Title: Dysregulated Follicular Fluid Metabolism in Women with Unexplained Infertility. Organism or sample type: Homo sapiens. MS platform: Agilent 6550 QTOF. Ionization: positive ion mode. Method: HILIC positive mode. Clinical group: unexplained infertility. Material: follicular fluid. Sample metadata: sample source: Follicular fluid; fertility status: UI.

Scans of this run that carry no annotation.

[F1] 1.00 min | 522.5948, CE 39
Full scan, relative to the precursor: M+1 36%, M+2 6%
strong (>30%): 522.5942
medium (5-30%): 270.3123
weak (<5%): 119.0838 121.0994 146.1018 157.0945 161.1317 268.2958 270.2783 271.3137 284.2914 298.3068 505.4470 520.5757

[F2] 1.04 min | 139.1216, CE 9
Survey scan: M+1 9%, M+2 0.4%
strong (>30%): 139.1220
weak (<5%): 115.0520

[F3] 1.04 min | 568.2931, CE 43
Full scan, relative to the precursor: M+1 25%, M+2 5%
strong (>30%): 119.0842 187.0916 211.1425 282.2806 310.3108 427.0258
medium (5-30%): 100.0444 107.0814 133.0815 169.1012 202.1063 312.3265 404.3816 508.5445

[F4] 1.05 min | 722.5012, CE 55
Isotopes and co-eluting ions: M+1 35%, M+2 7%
strong (>30%): 121.0632 121.0990 133.0857 147.0802 148.1190 149.0932 184.1686 186.0830 199.1649 247.2021 307.1048 383.1382 439.2001 495.2634

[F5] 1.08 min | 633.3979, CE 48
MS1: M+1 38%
strong (>30%): 258.1472
weak (<5%): 124.1111

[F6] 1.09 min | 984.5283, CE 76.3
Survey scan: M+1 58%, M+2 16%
strong (>30%): 103.0831 119.0925 195.0595 207.0275 281.0479 309.2785
medium (5-30%): 189.1048

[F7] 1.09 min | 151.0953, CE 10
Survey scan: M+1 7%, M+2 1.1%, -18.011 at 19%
strong (>30%): 105.0662 109.0985 132.0839 135.1100 136.0361 151.0943
medium (5-30%): 122.1051

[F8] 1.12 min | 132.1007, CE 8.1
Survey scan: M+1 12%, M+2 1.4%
strong (>30%): 132.1008
weak (<5%): 103.0523 105.0683 107.0821 119.0838

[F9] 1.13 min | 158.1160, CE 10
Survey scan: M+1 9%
strong (>30%): 158.1159
medium (5-30%): 143.0705
weak (<5%): 116.0669 117.0556 127.0930 142.0760 142.1215 142.9617 145.0513

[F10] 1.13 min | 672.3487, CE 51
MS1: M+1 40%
strong (>30%): 258.1467
weak (<5%): 124.1098 276.1591

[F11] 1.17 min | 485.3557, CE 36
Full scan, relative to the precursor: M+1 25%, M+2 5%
strong (>30%): 102.0897
medium (5-30%): 103.0934 123.1161 128.1066 133.1013 302.1921
weak (<5%): 109.0619 134.1025 149.0934 169.0925 184.1674 401.2430 451.1770 485.3582

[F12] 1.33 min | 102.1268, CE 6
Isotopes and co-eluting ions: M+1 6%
strong (>30%): 102.1271
weak (<5%): 102.0507 102.0949 102.3771

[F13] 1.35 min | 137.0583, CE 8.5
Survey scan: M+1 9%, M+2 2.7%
strong (>30%): 137.0582
medium (5-30%): 122.0342
weak (<5%): 100.0611 103.0513 109.0254 110.0350 113.0327 123.0348

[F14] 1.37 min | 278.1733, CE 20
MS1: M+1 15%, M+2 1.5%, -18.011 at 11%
strong (>30%): 124.1118 278.1741
weak (<5%): 100.0755 106.0633 125.1134 126.0890 128.1050 135.0423 137.0586 209.1125 233.1298 234.0642 234.1465 260.1619

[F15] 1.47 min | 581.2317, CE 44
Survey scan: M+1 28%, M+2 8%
strong (>30%): 271.0585
medium (5-30%): 159.0395 272.0601
weak (<5%): 103.0376 144.0785 147.0423 153.0156 165.0402 167.0687 189.0546 195.0632 273.0643 335.1699 355.1149

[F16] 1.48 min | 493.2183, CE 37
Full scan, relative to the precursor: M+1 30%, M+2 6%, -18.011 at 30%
strong (>30%): 137.0578
medium (5-30%): 116.1050 138.0617 189.0893 221.0573 253.0860 255.0994
weak (<5%): 151.0476 151.0760 153.0535 225.0891 227.1042 277.1165 285.1143

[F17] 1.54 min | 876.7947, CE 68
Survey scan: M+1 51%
strong (>30%): 109.0987 121.1024 124.9974 149.1299 184.0700
medium (5-30%): 105.0695 110.0680 111.0787 133.0983 135.0419 137.1302 147.1138 239.2285 277.0820

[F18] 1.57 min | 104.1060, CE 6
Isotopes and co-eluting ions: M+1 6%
strong (>30%): 104.1061
weak (<5%): 104.1448

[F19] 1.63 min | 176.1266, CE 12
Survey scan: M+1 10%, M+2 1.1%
strong (>30%): 102.0898 176.1260
medium (5-30%): 104.0698 105.0727
weak (<5%): 101.0379 103.0848 131.0835 132.0556 145.0302 147.0800 149.0591 159.0431 160.0504

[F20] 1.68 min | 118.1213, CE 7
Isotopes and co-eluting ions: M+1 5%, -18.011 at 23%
strong (>30%): 118.1213
weak (<5%): 100.1099 101.1141

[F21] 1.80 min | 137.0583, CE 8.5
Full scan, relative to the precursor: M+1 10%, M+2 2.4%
strong (>30%): 137.0580
medium (5-30%): 119.0458 122.0360
weak (<5%): 107.0487 122.0770

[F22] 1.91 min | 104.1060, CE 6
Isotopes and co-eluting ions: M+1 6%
strong (>30%): 104.1061
weak (<5%): 104.1440 104.1617

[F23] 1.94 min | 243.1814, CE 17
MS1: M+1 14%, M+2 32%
strong (>30%): 104.1055
weak (<5%): 100.1105 105.1089 142.1565 143.1589 184.2044 186.2210

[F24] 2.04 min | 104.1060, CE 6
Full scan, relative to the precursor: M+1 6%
strong (>30%): 104.1060
weak (<5%): 104.1445 104.1610

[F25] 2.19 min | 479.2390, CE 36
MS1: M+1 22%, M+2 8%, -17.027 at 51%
strong (>30%): 184.0624 296.1830
medium (5-30%): 104.1058 252.1583 297.1869
weak (<5%): 112.0728 122.0976 124.0738 125.0006 126.0875 181.0259 234.1440 266.1011 278.1715

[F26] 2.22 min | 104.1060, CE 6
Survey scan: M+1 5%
strong (>30%): 104.1065
weak (<5%): 104.1449

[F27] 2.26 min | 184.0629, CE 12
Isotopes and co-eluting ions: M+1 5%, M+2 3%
strong (>30%): 104.1061 184.0623
weak (<5%): 104.1444 105.1089

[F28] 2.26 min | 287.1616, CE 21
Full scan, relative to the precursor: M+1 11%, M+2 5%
strong (>30%): 104.1057
weak (<5%): 105.1095

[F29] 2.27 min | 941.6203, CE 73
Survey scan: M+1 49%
strong (>30%): 184.0714 206.0436
medium (5-30%): 100.1069 104.1062 105.1084 126.0885 146.9689 207.0509 276.1535
weak (<5%): 116.0666 124.9958 208.0403 240.1386 390.1041

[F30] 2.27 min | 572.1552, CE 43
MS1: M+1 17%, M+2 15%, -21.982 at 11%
strong (>30%): 206.0434
medium (5-30%): 104.1061 146.9705 184.0698
weak (<5%): 207.0450 227.0895 227.1749

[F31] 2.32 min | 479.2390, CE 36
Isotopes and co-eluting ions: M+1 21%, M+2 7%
strong (>30%): 296.1826
medium (5-30%): 104.1057 124.9982 184.0621 297.1862
weak (<5%): 124.0720 126.0933 133.0903 166.0590 181.0255 252.1557 266.1016 278.1732 294.1664

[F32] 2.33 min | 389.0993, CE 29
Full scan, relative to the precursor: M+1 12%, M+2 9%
strong (>30%): 146.9705 206.0436
weak (<5%): 118.0864 123.1126 127.0852 133.0946 163.0515 184.0603 198.1549 207.0463 223.1342 226.1785 230.0720 243.1750

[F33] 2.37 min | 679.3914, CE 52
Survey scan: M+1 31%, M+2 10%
strong (>30%): 104.1055 184.0715
medium (5-30%): 124.9974
weak (<5%): 109.1016 114.0642 166.0624 182.1490 185.0763 196.1348 226.1851 325.1205 326.2781 495.5598 496.3303

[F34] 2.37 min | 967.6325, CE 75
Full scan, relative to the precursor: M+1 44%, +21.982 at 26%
strong (>30%): 184.0716
medium (5-30%): 104.1050 124.9977
weak (<5%): 123.0816 146.9789 165.1618 166.0592 185.0752 206.0450 222.0171

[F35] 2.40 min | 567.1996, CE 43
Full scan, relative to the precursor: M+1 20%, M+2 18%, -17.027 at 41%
strong (>30%): 104.1057
medium (5-30%): 282.2762 310.3091
weak (<5%): 105.0670 105.1091 184.0695 227.1728 283.2790 311.3118

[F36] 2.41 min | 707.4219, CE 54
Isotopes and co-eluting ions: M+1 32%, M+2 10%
strong (>30%): 184.0713
medium (5-30%): 104.1056 124.9985 185.0751
weak (<5%): 105.1099 126.0011 166.0625 186.0763

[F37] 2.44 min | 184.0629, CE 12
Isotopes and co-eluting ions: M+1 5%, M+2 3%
strong (>30%): 104.1060 184.0623
medium (5-30%): 105.1092
weak (<5%): 104.1444

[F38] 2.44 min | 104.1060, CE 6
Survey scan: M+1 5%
strong (>30%): 104.1056

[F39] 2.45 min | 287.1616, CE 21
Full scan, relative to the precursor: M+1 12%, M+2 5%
strong (>30%): 104.1058
weak (<5%): 105.1077 127.0379

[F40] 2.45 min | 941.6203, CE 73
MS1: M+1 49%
strong (>30%): 104.1046 184.0695 206.0439
medium (5-30%): 114.0642 124.9972 125.9995 197.0644 207.0460 232.1338 256.1126 257.1312 272.1976 301.1043
weak (<5%): 278.1747

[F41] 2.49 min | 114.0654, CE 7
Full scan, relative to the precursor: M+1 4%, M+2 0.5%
strong (>30%): 114.0650
weak (<5%): 114.0900 114.1114 114.1235

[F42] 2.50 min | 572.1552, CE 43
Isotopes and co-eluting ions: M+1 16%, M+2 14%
strong (>30%): 206.0443
medium (5-30%): 146.9712 184.0712
weak (<5%): 104.1057 121.0608 126.0857 131.0835 159.0792 166.0597 207.0464 225.0494 270.0644 287.1534 554.3613

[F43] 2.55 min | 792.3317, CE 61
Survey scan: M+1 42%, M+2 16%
strong (>30%): 184.0711
medium (5-30%): 104.1053 124.9987 174.0888 185.0745 195.0632
weak (<5%): 151.0384 166.0587 175.0357 183.0603 186.0743 187.0789 206.0437 397.2017

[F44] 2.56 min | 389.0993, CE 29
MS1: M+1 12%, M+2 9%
strong (>30%): 146.9709 206.0431
weak (<5%): 105.0662 109.0619 109.0872 121.1002 131.0832 135.0785 167.1411 177.0827 207.0453 209.1507 331.2088 347.1107

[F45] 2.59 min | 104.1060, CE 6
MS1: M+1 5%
strong (>30%): 104.1062
weak (<5%): 103.0548

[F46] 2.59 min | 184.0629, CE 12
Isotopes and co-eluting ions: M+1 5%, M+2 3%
strong (>30%): 104.1059 184.0625
medium (5-30%): 105.1085
weak (<5%): 104.1381 124.9969

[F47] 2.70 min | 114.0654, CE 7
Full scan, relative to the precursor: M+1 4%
strong (>30%): 114.0651
weak (<5%): 113.1068 114.1126

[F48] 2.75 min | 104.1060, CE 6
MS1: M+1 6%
strong (>30%): 104.1060

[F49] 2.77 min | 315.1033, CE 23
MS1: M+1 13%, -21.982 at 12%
strong (>30%): 315.1013
medium (5-30%): 102.0890 104.1040 112.0857 115.0367 127.0851 137.0569 160.0461 170.1219 181.0929 212.1371 273.0904 297.3271
weak (<5%): 123.0409

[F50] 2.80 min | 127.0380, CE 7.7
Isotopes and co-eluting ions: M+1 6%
strong (>30%): 127.0382
weak (<5%): 102.0426 109.0254

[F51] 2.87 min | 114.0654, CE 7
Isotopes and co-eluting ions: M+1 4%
strong (>30%): 114.0652
weak (<5%): 113.0659 114.1052

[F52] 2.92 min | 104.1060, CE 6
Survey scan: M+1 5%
strong (>30%): 104.1055
weak (<5%): 103.0549 104.0526

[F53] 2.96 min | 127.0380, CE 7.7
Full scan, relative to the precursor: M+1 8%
strong (>30%): 127.0375
weak (<5%): 100.0708 109.0254

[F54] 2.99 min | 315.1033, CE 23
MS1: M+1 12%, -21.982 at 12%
strong (>30%): 315.1037
medium (5-30%): 107.0457 115.0866 131.0490 134.9935 137.0573 139.1189 140.1069 153.0656 159.0640 168.1200 194.0689 201.0327 255.1046

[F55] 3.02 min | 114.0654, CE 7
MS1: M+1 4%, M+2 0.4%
strong (>30%): 114.0650

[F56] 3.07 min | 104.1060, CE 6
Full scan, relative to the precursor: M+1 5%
strong (>30%): 104.1057
weak (<5%): 103.0725 104.0152 104.0542

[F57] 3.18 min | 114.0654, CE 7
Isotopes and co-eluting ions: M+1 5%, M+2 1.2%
strong (>30%): 114.0652
medium (5-30%): 114.1260
weak (<5%): 113.1030

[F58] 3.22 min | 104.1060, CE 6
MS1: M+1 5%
strong (>30%): 104.1058

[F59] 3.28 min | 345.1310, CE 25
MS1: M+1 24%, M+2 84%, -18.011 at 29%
strong (>30%): 137.0579
medium (5-30%): 107.0479 109.0619 138.0617 161.0603 191.0698 195.0779 221.0585 253.0846
weak (<5%): 109.1032 143.0803 179.0810 240.2288 285.1121

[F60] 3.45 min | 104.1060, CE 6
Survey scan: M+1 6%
strong (>30%): 104.1056
weak (<5%): 103.0616

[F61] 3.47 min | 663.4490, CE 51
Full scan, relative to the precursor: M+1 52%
strong (>30%): 327.0742 383.1366 439.2009 495.2596
medium (5-30%): 126.0738 147.1138 169.0933 203.0688 205.1569 251.0446 267.1019 307.1086 317.2140 544.3459

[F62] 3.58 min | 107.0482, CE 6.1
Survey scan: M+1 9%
strong (>30%): 107.0480
weak (<5%): 107.0814 107.2328

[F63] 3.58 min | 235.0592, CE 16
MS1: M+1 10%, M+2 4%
strong (>30%): 103.0378 174.0648 235.0616
medium (5-30%): 102.0886 107.0850 116.0704 152.0726 153.0918 160.1077 160.1299 162.1101 174.0828 175.0686 191.0407

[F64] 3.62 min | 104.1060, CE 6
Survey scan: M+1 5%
strong (>30%): 104.1056
weak (<5%): 103.1291

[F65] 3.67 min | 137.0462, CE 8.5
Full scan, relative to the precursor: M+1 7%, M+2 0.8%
strong (>30%): 137.0455
medium (5-30%): 110.0335 122.0350
weak (<5%): 119.0334 120.0168 123.0390

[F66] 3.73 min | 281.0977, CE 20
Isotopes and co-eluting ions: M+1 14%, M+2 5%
strong (>30%): 281.0977
medium (5-30%): 102.0300 102.0532 115.0860 121.0276 125.0905 125.1059 141.0981 143.0789 147.0867 152.0652 162.0725 176.0737 238.1526

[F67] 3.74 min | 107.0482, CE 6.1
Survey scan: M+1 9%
strong (>30%): 107.0480
weak (<5%): 106.0722

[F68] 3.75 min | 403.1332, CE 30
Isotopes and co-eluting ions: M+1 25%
strong (>30%): 100.0821 103.0737 107.0849 140.0327 143.0716 167.0714 171.1102 175.0347 193.0802 270.1104 283.2636 401.1322 401.1763 401.2783

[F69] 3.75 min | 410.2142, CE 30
strong (>30%): 124.1114 320.1826 410.2143
medium (5-30%): 112.0754 127.0852 133.0825 151.0343 155.0822 170.1263 185.0393 242.0757 318.1643 321.1877 353.0341

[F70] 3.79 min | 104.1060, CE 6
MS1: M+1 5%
strong (>30%): 104.1053
weak (<5%): 103.0513 104.0152

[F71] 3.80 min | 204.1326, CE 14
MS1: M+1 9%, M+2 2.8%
strong (>30%): 112.0860 204.1329
medium (5-30%): 102.0889 103.0201 113.0896 119.0480 129.0629 131.0119 146.0765 156.0617 158.1148 159.0463 161.0656 177.1243

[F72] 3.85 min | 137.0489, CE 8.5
strong (>30%): 137.0450
medium (5-30%): 119.0345 122.0353
weak (<5%): 110.0305 110.0570 110.0935 111.0456 120.0282

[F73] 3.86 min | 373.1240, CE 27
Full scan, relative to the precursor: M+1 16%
strong (>30%): 102.0919 103.0374 113.0575 125.0554 137.0581 161.0567 177.0501 178.0783 197.0428 204.0410 221.0780 268.2584 307.1598 327.1042

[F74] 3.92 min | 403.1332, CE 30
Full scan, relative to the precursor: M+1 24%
strong (>30%): 105.0336 113.1031 122.0307 130.1323 131.0451 138.0928 143.0786 175.0354 179.0454 185.0882 198.1203 227.0626 283.2610 366.1452

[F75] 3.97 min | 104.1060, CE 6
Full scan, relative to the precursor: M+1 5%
strong (>30%): 104.1054
weak (<5%): 103.0575 104.5629

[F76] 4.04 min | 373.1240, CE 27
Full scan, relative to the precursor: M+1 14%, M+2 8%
strong (>30%): 113.0594 123.0421 124.0387 153.0828 170.1309 183.1309 188.0662 222.0941 230.2064 237.1270 251.1487 342.1495 354.2431 371.2159

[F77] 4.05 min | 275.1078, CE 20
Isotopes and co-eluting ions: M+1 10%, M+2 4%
strong (>30%): 275.1070
medium (5-30%): 102.0884 106.0871 112.0811 124.0757 128.0870 147.1138 159.0438 162.0538 183.0268 204.0661 238.1202 240.1340 256.1139

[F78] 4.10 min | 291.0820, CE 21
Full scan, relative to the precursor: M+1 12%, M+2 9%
strong (>30%): 160.1314
medium (5-30%): 102.0887 137.0569 189.1168 214.1070 242.2444 274.1257
weak (<5%): 112.0867 119.0838 127.0965 131.0490 142.0844 142.1176 195.0974

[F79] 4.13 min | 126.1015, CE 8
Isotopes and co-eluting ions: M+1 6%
strong (>30%): 126.1005
medium (5-30%): 124.0835
weak (<5%): 100.0751

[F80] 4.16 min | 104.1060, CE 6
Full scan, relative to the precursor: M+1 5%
strong (>30%): 104.1052

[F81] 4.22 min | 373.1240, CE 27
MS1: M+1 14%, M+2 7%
strong (>30%): 115.0783 127.0859 135.0136 149.1068 156.0835 169.0940 171.1591 279.2250
medium (5-30%): 141.1064

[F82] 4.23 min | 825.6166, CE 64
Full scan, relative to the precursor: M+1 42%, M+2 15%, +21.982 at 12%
strong (>30%): 162.9545
medium (5-30%): 104.1040 112.8950 115.0857 122.9246 129.0988 177.1623 234.9592 296.2415 304.1104 352.1095 823.3669
weak (<5%): 280.1209 582.2553

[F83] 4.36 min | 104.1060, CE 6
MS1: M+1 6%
strong (>30%): 104.1054

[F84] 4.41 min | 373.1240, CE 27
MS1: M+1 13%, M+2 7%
strong (>30%): 122.9229 147.0378 150.0195 178.1361 321.1441

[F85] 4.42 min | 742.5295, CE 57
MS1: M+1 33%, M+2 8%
strong (>30%): 162.9528
medium (5-30%): 105.0692 173.1651 203.0936 425.2130
weak (<5%): 112.8919 122.9224 149.1059 156.1487 162.9771 264.2636 400.0303 518.2425 594.2903

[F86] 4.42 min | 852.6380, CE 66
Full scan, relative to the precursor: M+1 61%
strong (>30%): 112.8945 162.9542
medium (5-30%): 101.8879 114.8954 122.9224 140.1029 163.9556 172.0362 172.1407 184.0748 201.1455 247.1583 390.3730 492.1856

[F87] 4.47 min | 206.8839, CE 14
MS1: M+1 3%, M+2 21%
strong (>30%): 122.9226 176.1060
medium (5-30%): 119.0837 148.0799 179.0856

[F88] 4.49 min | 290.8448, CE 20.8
strong (>30%): 122.9231
medium (5-30%): 124.9199 160.1298
weak (<5%): 135.0096 142.0802 142.1217 146.0944 158.1132 182.1608 229.0981 234.0693 242.0271 272.1846 289.2753

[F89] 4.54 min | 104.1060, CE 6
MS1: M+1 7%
strong (>30%): 104.1055

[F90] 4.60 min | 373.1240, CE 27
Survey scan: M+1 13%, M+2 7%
strong (>30%): 114.1089 122.9225
medium (5-30%): 269.2692

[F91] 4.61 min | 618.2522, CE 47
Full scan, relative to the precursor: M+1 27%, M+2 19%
strong (>30%): 104.1053 112.8939 122.9229
medium (5-30%): 113.1036 114.8918
weak (<5%): 124.9203 128.0670 147.0466 158.1264 183.1595 196.8525 279.1303 364.7163 511.3542
